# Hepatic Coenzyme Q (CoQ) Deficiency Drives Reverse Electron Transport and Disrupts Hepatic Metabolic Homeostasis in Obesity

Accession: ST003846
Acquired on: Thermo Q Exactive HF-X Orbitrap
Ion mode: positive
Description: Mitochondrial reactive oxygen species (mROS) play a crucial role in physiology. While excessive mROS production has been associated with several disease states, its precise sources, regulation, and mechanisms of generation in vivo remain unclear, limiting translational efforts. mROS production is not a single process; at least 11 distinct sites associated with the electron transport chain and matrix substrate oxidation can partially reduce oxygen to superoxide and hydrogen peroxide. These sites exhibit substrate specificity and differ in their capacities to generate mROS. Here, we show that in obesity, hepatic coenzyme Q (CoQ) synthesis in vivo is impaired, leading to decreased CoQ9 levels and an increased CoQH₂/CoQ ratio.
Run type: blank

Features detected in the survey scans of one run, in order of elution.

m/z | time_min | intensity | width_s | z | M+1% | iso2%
122.970 | 0.12 | 9.7e3 | 13 | - | - | -
354.820 | 0.12 | 9.1e3 | 10 | - | - | -
182.983 | 0.16 | 1.2e4 | 27 | - | - | -
144.033 | 0.18 | 1.2e4 | 26 | - | - | -
173.992 | 0.18 | 9.8e3 | 28 | - | - | -
114.114 | 0.18 | 8.3e3 | 10 | - | - | -
115.124 | 0.21 | 2.8e4 | 17 | - | - | -
404.835 | 0.21 | 1.3e4 | 7 | - | - | -
317.982 | 0.21 | 1.1e4 | 13 | - | - | -
233.202 | 0.25 | 1.1e4 | 12 | - | - | -
450.845 | 0.25 | 1.1e4 | 11 | - | - | -
236.946 | 0.25 | 1.0e4 | 23 | - | - | -
229.236 | 0.25 | 9.7e3 | 29 | - | - | -
139.964 | 0.25 | 8.8e3 | 11 | - | - | -
133.080 | 0.28 | 1.4e4 | 40 | - | - | -
111.040 | 0.30 | 1.3e4 | 12 | - | - | -
420.866 | 0.32 | 1.4e4 | 57 | - | - | -
301.985 | 0.32 | 1.2e4 | 35 | - | - | -
172.989 | 0.32 | 9.8e3 | 11 | - | - | -
337.143 | 0.32 | 9.7e3 | 10 | - | - | -
144.999 | 0.32 | 8.9e3 | 15 | - | - | -
199.993 | 0.35 | 1.3e4 | 38 | - | - | -
159.150 | 0.39 | 1.7e4 | 57 | - | - | -
99.971 | 0.39 | 8.6e3 | 30 | - | - | -
172.147 | 0.39 | 8.3e3 | 11 | - | - | -
160.017 | 0.42 | 1.7e4 | 49 | - | - | -
342.961 | 0.42 | 1.1e4 | 29 | - | - | -
181.073 | 0.42 | 1.1e4 | 41 | - | - | -
148.095 | 0.42 | 1.0e4 | 21 | - | - | -
182.975 | 0.42 | 9.7e3 | 14 | - | - | -
223.946 | 0.42 | 9.7e3 | 13 | - | - | -
81.521 | 0.44 | 1.2e4 | 7 | - | - | -
404.835 | 0.44 | 1.2e4 | 8 | - | - | -
275.945 | 0.44 | 1.1e4 | 29 | - | - | -
116.053 | 0.44 | 7.2e3 | 11 | - | - | -
234.913 | 0.47 | 8.2e3 | 10 | - | - | -
194.079 | 0.49 | 1.3e4 | 50 | - | - | -
221.975 | 0.49 | 1.0e4 | 30 | - | - | -
265.117 | 0.49 | 1.0e4 | 27 | - | - | -
221.967 | 0.51 | 7.7e3 | 11 | - | - | -
307.162 | 0.53 | 1.3e4 | 30 | - | - | -
106.958 | 0.53 | 1.1e4 | 41 | - | - | -
351.100 | 0.53 | 8.6e3 | 14 | - | - | -
330.933 | 0.55 | 1.3e4 | 23 | - | - | -
741.655 | 0.55 | 1.2e4 | 19 | - | - | -
223.097 | 0.55 | 1.2e4 | 36 | - | - | -
158.978 | 0.55 | 1.2e4 | 19 | - | - | -
317.982 | 0.55 | 1.1e4 | 17 | - | - | -
223.192 | 0.55 | 1.1e4 | 14 | - | - | -
207.150 | 0.55 | 1.1e4 | 24 | - | - | -
247.907 | 0.55 | 9.1e3 | 8 | - | - | -
302.870 | 0.58 | 2.5e4 | 76 | - | - | -
380.874 | 0.58 | 1.6e4 | 31 | - | - | -
138.993 | 0.58 | 1.4e4 | 49 | - | - | -
213.153 | 0.58 | 1.1e4 | 48 | - | - | -
264.943 | 0.58 | 9.3e3 | 12 | - | - | -
267.886 | 0.60 | 3.5e4 | 75 | - | - | -
413.267 | 0.60 | 2.5e4 | 75 | - | - | -
220.914 | 0.60 | 1.2e4 | 21 | - | - | -
321.914 | 0.60 | 1.1e4 | 16 | - | - | -
275.971 | 0.60 | 1.1e4 | 10 | - | - | -
375.851 | 0.60 | 1.0e4 | 27 | - | - | -
186.186 | 0.60 | 9.7e3 | 40 | - | - | -
221.163 | 0.60 | 9.2e3 | 21 | - | - | -
140.032 | 0.62 | 3.0e4 | 29 | - | - | -
106.087 | 0.62 | 1.6e4 | 46 | - | - | -
111.040 | 0.62 | 1.5e4 | 35 | - | - | -
156.139 | 0.62 | 1.4e4 | 57 | - | - | -
246.912 | 0.62 | 1.3e4 | 44 | - | - | -
139.964 | 0.62 | 1.3e4 | 9 | - | - | -
115.089 | 0.62 | 1.3e4 | 8 | - | - | -
239.217 | 0.62 | 1.2e4 | 44 | - | - | -
184.181 | 0.62 | 1.1e4 | 15 | - | - | -
233.202 | 0.62 | 1.1e4 | 34 | - | - | -
200.201 | 0.62 | 9.1e3 | 13 | - | - | -
202.982 | 0.62 | 8.0e3 | 14 | - | - | -
126.092 | 0.62 | 8.0e3 | 16 | - | - | -
189.011 | 0.64 | 2.0e4 | 60 | - | - | -
80.050 | 0.64 | 1.8e4 | 52 | - | - | -
206.067 | 0.64 | 1.5e4 | 36 | - | - | -
217.164 | 0.64 | 1.4e4 | 29 | - | - | -
202.000 | 0.64 | 1.4e4 | 23 | - | - | -
421.975 | 0.64 | 1.3e4 | 53 | - | - | -
118.123 | 0.64 | 1.1e4 | 47 | - | - | -
195.174 | 0.64 | 1.1e4 | 42 | - | - | -
138.092 | 0.64 | 1.0e4 | 23 | - | - | -
165.001 | 0.64 | 9.3e3 | 11 | - | - | -
172.989 | 0.64 | 8.4e3 | 10 | - | - | -
111.923 | 0.66 | 1.6e4 | 41 | - | - | -
486.839 | 0.66 | 1.3e4 | 37 | - | - | -
180.102 | 0.66 | 1.2e4 | 42 | - | - | -
143.036 | 0.66 | 1.1e4 | 20 | - | - | -
322.991 | 0.66 | 1.1e4 | 23 | - | - | -
298.987 | 0.66 | 8.7e3 | 20 | - | - | -
173.992 | 0.68 | 1.6e4 | 25 | - | - | -
140.986 | 0.68 | 1.2e4 | 34 | - | - | -
149.014 | 0.68 | 1.2e4 | 30 | - | - | -
130.967 | 0.68 | 1.1e4 | 25 | - | - | -
276.890 | 0.68 | 1.0e4 | 14 | - | - | -
170.097 | 0.68 | 9.8e3 | 10 | - | - | -
350.897 | 0.71 | 1.7e4 | 53 | - | - | -
157.084 | 0.71 | 1.3e4 | 26 | - | - | -
239.998 | 0.73 | 1.4e4 | 31 | - | - | -
170.926 | 0.73 | 9.9e3 | 22 | - | - | -
130.087 | 0.73 | 8.8e3 | 8 | - | - | -
146.166 | 0.75 | 1.1e4 | 10 | - | - | -
322.898 | 0.78 | 1.0e4 | 16 | - | - | -
265.117 | 0.80 | 1.5e4 | 26 | - | - | -
217.048 | 0.80 | 1.4e4 | 27 | - | - | -
232.170 | 0.80 | 1.4e4 | 23 | - | - | -
247.907 | 0.80 | 1.1e4 | 8 | - | - | -
164.991 | 0.82 | 1.4e4 | 45 | - | - | -
444.828 | 0.82 | 1.0e4 | 14 | - | - | -
113.060 | 0.87 | 1.3e4 | 29 | - | - | -
258.180 | 0.87 | 1.2e4 | 12 | - | - | -
339.018 | 0.87 | 1.2e4 | 18 | - | - | -
112.088 | 0.87 | 1.1e4 | 14 | - | - | -
118.066 | 0.87 | 1.1e4 | 33 | - | - | -
165.103 | 0.87 | 9.5e3 | 14 | - | - | -
120.983 | 0.89 | 1.5e4 | 18 | - | - | -
148.095 | 0.89 | 1.4e4 | 9 | - | - | -
115.088 | 0.89 | 1.3e4 | 53 | - | - | -
221.975 | 0.89 | 1.2e4 | 16 | - | - | -
342.961 | 0.89 | 1.2e4 | 12 | - | - | -
297.961 | 0.89 | 1.1e4 | 14 | - | - | -
182.975 | 0.89 | 1.0e4 | 19 | - | - | -
164.968 | 0.91 | 1.6e4 | 21 | - | - | -
183.150 | 0.91 | 1.2e4 | 8 | - | - | -
163.112 | 0.91 | 1.1e4 | 21 | - | - | -
221.163 | 0.91 | 1.1e4 | 8 | - | - | -
120.967 | 0.91 | 9.1e3 | 9 | - | - | -
100.972 | 0.91 | 8.1e3 | 11 | - | - | -
172.989 | 0.93 | 1.4e4 | 18 | - | - | -
257.968 | 0.93 | 1.4e4 | 10 | - | - | -
419.316 | 0.93 | 1.1e4 | 18 | - | - | -
115.089 | 0.93 | 9.1e3 | 8 | - | - | -
200.043 | 0.96 | 1.4e4 | 67 | - | - | -
301.985 | 0.96 | 1.4e4 | 10 | - | - | -
183.062 | 0.96 | 1.2e4 | 29 | - | - | -
317.982 | 0.96 | 1.2e4 | 10 | - | - | -
136.062 | 0.96 | 1.2e4 | 10 | - | - | -
147.013 | 0.96 | 8.1e3 | 10 | - | - | -
202.001 | 0.98 | 1.3e4 | 12 | - | - | -
338.912 | 0.98 | 1.2e4 | 25 | - | - | -
166.087 | 0.98 | 1.2e4 | 23 | - | - | -
204.994 | 0.98 | 1.2e4 | 15 | - | - | -
380.874 | 0.98 | 1.2e4 | 12 | - | - | -
114.070 | 0.98 | 9.6e3 | 21 | - | - | -
339.875 | 0.98 | 7.8e3 | 12 | - | - | -
259.940 | 1.00 | 1.6e4 | 22 | - | - | -
144.951 | 1.00 | 1.6e4 | 11 | - | - | -
236.946 | 1.00 | 1.5e4 | 25 | - | - | -
450.845 | 1.00 | 1.3e4 | 26 | - | - | -
140.986 | 1.00 | 1.3e4 | 5 | - | - | -
116.003 | 1.03 | 1.2e4 | 12 | - | - | -
213.153 | 1.05 | 1.5e4 | 11 | - | - | -
199.993 | 1.05 | 1.1e4 | 5 | - | - | -
695.549 | 1.09 | 3.9e4 | 5 | - | - | -
425.288 | 1.12 | 4.2e4 | 8 | - | - | -
497.469 | 1.12 | 4.1e4 | 5 | - | - | -
429.090 | 1.12 | 2.7e4 | 5 | - | - | -
225.061 | 1.14 | 3.9e4 | 7 | - | - | -
315.094 | 1.14 | 3.2e4 | 7 | - | - | -
758.224 | 1.14 | 2.8e4 | 7 | - | - | -
95.086 | 1.14 | 1.8e4 | 7 | - | - | -
181.074 | 1.14 | 1.3e4 | 42 | - | - | -
269.210 | 1.16 | 2.7e4 | 5 | - | - | -
426.343 | 1.18 | 4.4e4 | 4 | - | - | -
206.118 | 1.18 | 1.4e4 | 8 | - | - | -
239.128 | 1.21 | 3.2e4 | 9 | - | - | -
485.360 | 1.23 | 3.9e4 | 4 | - | - | -
109.102 | 1.25 | 3.4e4 | 24 | - | - | -
345.226 | 1.25 | 2.6e4 | 9 | - | - | -
287.183 | 1.28 | 4.2e4 | 8 | - | - | -
118.066 | 1.28 | 1.4e4 | 7 | - | - | -
196.145 | 1.30 | 1.9e4 | 28 | - | - | -
241.156 | 1.30 | 1.5e4 | 21 | - | - | -
404.835 | 1.30 | 1.5e4 | 9 | - | - | -
223.009 | 1.32 | 4.1e4 | 17 | - | - | -
315.965 | 1.32 | 3.8e4 | 12 | - | - | -
278.109 | 1.32 | 3.2e4 | 62 | - | - | -
288.923 | 1.32 | 3.1e4 | 8 | - | - | -
156.114 | 1.32 | 2.9e4 | 103 | - | - | -
207.160 | 1.32 | 2.6e4 | 47 | - | - | -
259.152 | 1.32 | 2.6e4 | 14 | - | - | -
380.874 | 1.32 | 2.2e4 | 13 | - | - | -
298.953 | 1.32 | 2.2e4 | 12 | - | - | -
245.100 | 1.32 | 2.2e4 | 21 | - | - | -
117.092 | 1.32 | 1.8e4 | 19 | - | - | -
197.130 | 1.32 | 1.6e4 | 8 | - | - | -
154.978 | 1.32 | 1.5e4 | 29 | - | - | -
316.986 | 1.34 | 4.3e4 | 13 | - | - | -
432.965 | 1.34 | 4.3e4 | 8 | - | - | -
147.992 | 1.34 | 4.3e4 | 15 | - | - | -
240.004 | 1.34 | 4.3e4 | 10 | - | - | -
339.964 | 1.34 | 4.2e4 | 17 | - | - | -
273.992 | 1.34 | 4.0e4 | 13 | - | - | -
396.905 | 1.34 | 3.8e4 | 13 | - | - | -
314.968 | 1.34 | 3.8e4 | 15 | - | - | -
578.961 | 1.34 | 3.5e4 | 12 | - | - | -
104.108 | 1.34 | 3.5e4 | 25 | - | - | -
317.982 | 1.34 | 3.4e4 | 12 | - | - | -
416.934 | 1.34 | 3.4e4 | 9 | - | - | -
330.933 | 1.34 | 3.3e4 | 13 | - | - | -
157.029 | 1.34 | 3.3e4 | 16 | - | - | -
146.166 | 1.34 | 3.2e4 | 14 | - | - | -
234.082 | 1.34 | 3.2e4 | 24 | - | - | -
258.945 | 1.34 | 3.1e4 | 7 | - | - | -
298.987 | 1.34 | 3.1e4 | 17 | - | - | -
520.334 | 1.34 | 2.9e4 | 13 | - | - | -
316.962 | 1.34 | 2.9e4 | 13 | - | - | -
196.953 | 1.34 | 2.9e4 | 24 | - | - | -
415.950 | 1.34 | 2.8e4 | 7 | - | - | -
409.184 | 1.34 | 2.8e4 | 18 | - | - | -
356.941 | 1.34 | 2.8e4 | 14 | - | - | -
346.233 | 1.34 | 2.7e4 | 19 | - | - | -
478.909 | 1.34 | 2.6e4 | 15 | - | - | -
337.984 | 1.34 | 2.4e4 | 13 | - | - | -
253.239 | 1.34 | 2.4e4 | 22 | - | - | -
187.945 | 1.34 | 2.3e4 | 15 | - | - | -
183.062 | 1.34 | 2.3e4 | 11 | - | - | -
275.971 | 1.34 | 2.2e4 | 8 | - | - | -
237.011 | 1.34 | 2.1e4 | 16 | - | - | -
259.940 | 1.34 | 1.9e4 | 11 | - | - | -
106.087 | 1.34 | 1.9e4 | 25 | - | - | -
160.009 | 1.34 | 1.8e4 | 39 | - | - | -
226.211 | 1.34 | 1.4e4 | 9 | - | - | -
195.018 | 1.37 | 4.1e4 | 17 | - | - | -
237.029 | 1.37 | 3.7e4 | 10 | - | - | -
80.989 | 1.37 | 3.3e4 | 19 | - | - | -
241.000 | 1.37 | 2.8e4 | 13 | - | - | -
457.961 | 1.37 | 2.5e4 | 13 | - | - | -
202.020 | 1.37 | 2.5e4 | 15 | - | - | -
421.967 | 1.37 | 2.5e4 | 12 | - | - | -
202.057 | 1.37 | 2.5e4 | 14 | - | - | -
217.164 | 1.37 | 2.4e4 | 15 | - | - | -
354.942 | 1.37 | 2.3e4 | 12 | - | - | -
334.997 | 1.37 | 2.0e4 | 8 | - | - | -
280.980 | 1.37 | 1.9e4 | 17 | - | - | -
135.102 | 1.37 | 1.9e4 | 17 | - | - | -
80.050 | 1.37 | 1.6e4 | 15 | - | - | -
292.986 | 1.39 | 3.3e4 | 14 | - | - | -
206.028 | 1.39 | 1.9e4 | 17 | - | - | -
420.867 | 1.39 | 1.9e4 | 15 | - | - | -
160.017 | 1.39 | 1.8e4 | 15 | - | - | -
319.137 | 1.39 | 1.8e4 | 13 | - | - | -
138.111 | 1.39 | 1.5e4 | 16 | - | - | -
232.170 | 1.39 | 1.4e4 | 10 | - | - | -
256.984 | 1.41 | 2.3e4 | 10 | - | - | -
261.906 | 1.43 | 4.1e4 | 20 | - | - | -
140.986 | 1.43 | 3.5e4 | 8 | - | - | -
254.947 | 1.43 | 3.1e4 | 18 | - | - | -
193.144 | 1.43 | 2.9e4 | 26 | - | - | -
231.084 | 1.43 | 2.5e4 | 17 | - | - | -
462.877 | 1.43 | 2.4e4 | 9 | - | - | -
275.111 | 1.43 | 2.4e4 | 14 | - | - | -
297.961 | 1.43 | 2.3e4 | 14 | - | - | -
313.987 | 1.43 | 2.3e4 | 10 | - | - | -
237.945 | 1.43 | 2.2e4 | 10 | - | - | -
118.123 | 1.43 | 1.7e4 | 25 | - | - | -
215.090 | 1.43 | 1.5e4 | 14 | - | - | -
260.045 | 1.43 | 1.5e4 | 9 | - | - | -
98.958 | 1.43 | 1.4e4 | 10 | - | - | -
155.975 | 1.43 | 1.2e4 | 10 | - | - | -
147.978 | 1.45 | 4.2e4 | 28 | - | - | -
175.002 | 1.45 | 3.9e4 | 17 | - | - | -
90.092 | 1.45 | 3.7e4 | 21 | - | - | -
444.933 | 1.45 | 3.7e4 | 25 | - | - | -
354.963 | 1.45 | 3.5e4 | 13 | - | - | -
196.919 | 1.45 | 3.3e4 | 15 | - | - | -
198.952 | 1.45 | 3.1e4 | 22 | - | - | -
199.993 | 1.45 | 3.0e4 | 22 | - | - | -
307.162 | 1.45 | 2.6e4 | 21 | - | - | -
215.950 | 1.45 | 2.6e4 | 15 | - | - | -
144.998 | 1.45 | 2.1e4 | 13 | - | - | -
245.137 | 1.45 | 2.1e4 | 13 | - | - | -
424.964 | 1.45 | 2.1e4 | 10 | - | - | -
147.014 | 1.45 | 1.9e4 | 14 | - | - | -
104.071 | 1.45 | 1.9e4 | 28 | - | - | -
140.991 | 1.45 | 1.7e4 | 23 | - | - | -
239.978 | 1.45 | 1.6e4 | 31 | - | - | -
162.990 | 1.45 | 1.5e4 | 13 | - | - | -
196.181 | 1.45 | 1.5e4 | 25 | - | - | -
101.108 | 1.45 | 1.1e4 | 17 | - | - | -
460.964 | 1.47 | 4.1e4 | 20 | - | - | -
280.955 | 1.47 | 4.0e4 | 32 | - | - | -
266.975 | 1.47 | 3.4e4 | 25 | - | - | -
301.950 | 1.47 | 3.3e4 | 17 | - | - | -
199.950 | 1.47 | 3.2e4 | 20 | - | - | -
160.000 | 1.47 | 3.1e4 | 15 | - | - | -
142.999 | 1.47 | 3.0e4 | 17 | - | - | -
164.968 | 1.47 | 2.9e4 | 17 | - | - | -
188.176 | 1.47 | 2.6e4 | 11 | - | - | -
165.001 | 1.47 | 2.6e4 | 15 | - | - | -
234.197 | 1.47 | 2.5e4 | 22 | - | - | -
602.922 | 1.47 | 2.3e4 | 11 | - | - | -
176.997 | 1.47 | 1.7e4 | 11 | - | - | -
223.192 | 1.47 | 1.4e4 | 11 | - | - | -
220.895 | 1.49 | 4.1e4 | 54 | - | - | -
259.908 | 1.49 | 3.7e4 | 25 | - | - | -
281.953 | 1.49 | 3.7e4 | 35 | - | - | -
122.981 | 1.49 | 2.9e4 | 14 | - | - | -
263.977 | 1.49 | 2.7e4 | 17 | - | - | -
244.879 | 1.49 | 2.4e4 | 13 | - | - | -
336.950 | 1.49 | 2.4e4 | 17 | - | - | -
203.035 | 1.49 | 2.4e4 | 6 | - | - | -
146.948 | 1.49 | 2.2e4 | 28 | - | - | -
139.942 | 1.49 | 2.1e4 | 22 | - | - | -
216.056 | 1.49 | 2.0e4 | 19 | - | - | -
80.050 | 1.49 | 1.7e4 | 93 | - | - | -
221.975 | 1.49 | 1.7e4 | 19 | - | - | -
217.163 | 1.49 | 1.7e4 | 32 | - | - | -
187.004 | 1.52 | 1.6e4 | 20 | - | - | -
170.097 | 1.52 | 1.5e4 | 21 | - | - | -
282.950 | 1.52 | 1.5e4 | 20 | - | - | -
180.033 | 1.52 | 1.3e4 | 13 | - | - | -
145.015 | 1.54 | 4.0e4 | 14 | - | - | -
214.896 | 1.54 | 2.8e4 | 70 | - | - | -
260.964 | 1.54 | 2.5e4 | 20 | - | - | -
120.988 | 1.54 | 1.7e4 | 15 | - | - | -
205.034 | 1.54 | 1.5e4 | 15 | - | - | -
203.036 | 1.56 | 3.1e4 | 56 | - | - | -
333.812 | 1.56 | 1.9e4 | 13 | - | - | -
187.957 | 1.58 | 3.9e4 | 30 | - | - | -
180.039 | 1.58 | 3.6e4 | 21 | - | - | -
222.893 | 1.58 | 3.5e4 | 32 | - | - | -
138.993 | 1.58 | 3.3e4 | 22 | - | - | -
741.655 | 1.58 | 3.0e4 | 15 | 1 | 35 | -
242.881 | 1.58 | 2.6e4 | 16 | - | - | -
254.938 | 1.58 | 1.9e4 | 65 | - | - | -
745.524 | 1.58 | 1.6e4 | 15 | - | - | -
484.925 | 1.58 | 1.3e4 | 14 | - | - | -
331.814 | 1.58 | 1.1e4 | 15 | - | - | -
147.013 | 1.60 | 1.6e4 | 24 | - | - | -
354.820 | 1.60 | 1.5e4 | 61 | - | - | -
236.911 | 1.60 | 1.4e4 | 19 | - | - | -
234.913 | 1.63 | 1.4e4 | 17 | - | - | -
80.949 | 1.63 | 7.7e3 | 14 | - | - | -
705.584 | 1.65 | 3.6e4 | 18 | 1 | 54 | -
426.883 | 1.65 | 2.1e4 | 22 | - | - | -
122.970 | 1.65 | 1.9e4 | 24 | - | - | -
172.989 | 1.65 | 1.5e4 | 64 | - | - | -
164.991 | 1.67 | 2.2e4 | 26 | - | - | -
284.925 | 1.67 | 1.3e4 | 17 | - | - | -
241.060 | 1.67 | 1.2e4 | 13 | - | - | -
242.871 | 1.67 | 1.1e4 | 11 | - | - | -
450.950 | 1.67 | 1.1e4 | 13 | - | - | -
296.919 | 1.67 | 1.0e4 | 14 | - | - | -
196.885 | 1.67 | 9.9e3 | 15 | - | - | -
129.957 | 1.67 | 9.7e3 | 14 | - | - | -
425.288 | 1.67 | 9.1e3 | 14 | - | - | -
330.987 | 1.67 | 8.1e3 | 13 | - | - | -
275.920 | 1.69 | 1.8e4 | 15 | - | - | -
256.926 | 1.69 | 1.0e4 | 10 | - | - | -
474.806 | 1.69 | 9.7e3 | 10 | - | - | -
242.054 | 1.72 | 3.9e4 | 43 | - | - | -
372.320 | 1.72 | 2.9e4 | 33 | - | - | -
276.890 | 1.72 | 2.1e4 | 44 | - | - | -
624.630 | 1.72 | 1.8e4 | 14 | - | - | -
358.817 | 1.72 | 1.3e4 | 14 | - | - | -
187.006 | 1.72 | 1.1e4 | 11 | - | - | -
182.166 | 1.72 | 8.0e3 | 13 | - | - | -
278.938 | 1.74 | 2.9e4 | 39 | - | - | -
102.034 | 1.74 | 2.3e4 | 40 | - | - | -
144.951 | 1.74 | 2.1e4 | 12 | - | - | -
356.818 | 1.74 | 1.9e4 | 64 | - | - | -
229.034 | 1.74 | 1.7e4 | 15 | - | - | -
449.338 | 1.74 | 1.3e4 | 22 | - | - | -
394.302 | 1.74 | 1.2e4 | 17 | - | - | -
363.875 | 1.74 | 9.0e3 | 6 | - | - | -
413.779 | 1.74 | 8.6e3 | 7 | - | - | -
184.921 | 1.74 | 8.6e3 | 8 | - | - | -
158.097 | 1.74 | 7.9e3 | 7 | - | - | -
295.098 | 1.76 | 2.1e4 | 15 | - | - | -
111.040 | 1.76 | 1.4e4 | 24 | - | - | -
148.095 | 1.76 | 1.0e4 | 7 | - | - | -
251.047 | 1.76 | 9.9e3 | 22 | - | - | -
414.271 | 1.76 | 8.9e3 | 11 | - | - | -
227.036 | 1.79 | 3.9e4 | 17 | - | - | -
255.075 | 1.79 | 2.4e4 | 34 | - | - | -
257.073 | 1.79 | 1.2e4 | 15 | - | - | -
336.129 | 1.79 | 1.0e4 | 8 | - | - | -
122.097 | 1.81 | 2.9e4 | 17 | - | - | -
194.079 | 1.81 | 2.6e4 | 9 | - | - | -
140.107 | 1.81 | 2.3e4 | 7 | - | - | -
172.097 | 1.81 | 2.1e4 | 14 | - | - | -
150.128 | 1.81 | 1.3e4 | 14 | - | - | -
133.077 | 1.81 | 1.1e4 | 10 | - | - | -
220.888 | 1.81 | 9.6e3 | 10 | - | - | -
233.202 | 1.83 | 4.1e4 | 6 | - | - | -
201.110 | 1.83 | 3.9e4 | 6 | - | - | -
207.150 | 1.83 | 3.8e4 | 4 | - | - | -
167.155 | 1.83 | 3.8e4 | 69 | - | - | -
142.123 | 1.83 | 3.8e4 | 10 | - | - | -
288.290 | 1.83 | 3.5e4 | 7 | - | - | -
180.175 | 1.83 | 3.3e4 | 8 | - | - | -
219.186 | 1.83 | 2.9e4 | 10 | - | - | -
153.139 | 1.83 | 2.5e4 | 8 | - | - | -
156.139 | 1.83 | 2.4e4 | 10 | - | - | -
209.139 | 1.83 | 2.0e4 | 6 | - | - | -
